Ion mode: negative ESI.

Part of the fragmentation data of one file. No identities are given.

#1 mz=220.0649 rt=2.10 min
58.0298 / 40
118.0332 / 92
220.0648 / 100

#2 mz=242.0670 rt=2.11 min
242.0654 / 100

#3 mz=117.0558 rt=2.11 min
117.0558 / 100

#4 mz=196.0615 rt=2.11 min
152.0718 / 82
196.0616 / 100

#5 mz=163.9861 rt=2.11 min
79.9574 / 8
163.9863 / 100

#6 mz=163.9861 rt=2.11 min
79.9574 / 8
163.9861 / 100

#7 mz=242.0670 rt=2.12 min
61.9884 / 35
154.0875 / 56
198.0409 / 57
242.0654 / 100

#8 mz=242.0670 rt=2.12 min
242.0670 / 100

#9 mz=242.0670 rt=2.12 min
198.0411 / 48
242.0667 / 100

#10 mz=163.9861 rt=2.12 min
117.0558 / 44
118.0510 / 25
163.9861 / 100

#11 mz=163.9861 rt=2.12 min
79.9574 / 7
163.9861 / 100

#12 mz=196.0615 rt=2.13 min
196.0615 / 100

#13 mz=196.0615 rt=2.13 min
152.0717 / 80
196.0613 / 100

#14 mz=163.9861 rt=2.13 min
79.9574 / 9
163.9863 / 100

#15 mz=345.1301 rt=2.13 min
118.0511 / 27
345.1309 / 100

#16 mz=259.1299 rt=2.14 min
130.0873 / 57
241.1192 / 48
259.1293 / 100

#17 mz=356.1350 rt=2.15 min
126.0562 / 48
202.0878 / 100
356.1358 / 55

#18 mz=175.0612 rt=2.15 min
175.0611 / 100

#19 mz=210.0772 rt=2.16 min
210.0771 / 100

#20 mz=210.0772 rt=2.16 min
87.0088 / 54
124.0405 / 46
210.0772 / 100

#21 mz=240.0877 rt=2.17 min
240.0877 / 100

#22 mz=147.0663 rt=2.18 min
147.0663 / 100

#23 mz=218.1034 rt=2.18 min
147.0663 / 1
218.1034 / 100

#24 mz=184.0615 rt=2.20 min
181.0718 / 100
182.0750 / 7
184.0615 / 6

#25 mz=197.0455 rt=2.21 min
197.0455 / 100

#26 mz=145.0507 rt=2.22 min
145.0506 / 100

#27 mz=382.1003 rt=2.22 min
382.1003 / 100

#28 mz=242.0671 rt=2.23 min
198.0409 / 96
242.0666 / 100

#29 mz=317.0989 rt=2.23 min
273.1098 / 100

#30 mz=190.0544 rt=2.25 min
190.0544 / 100
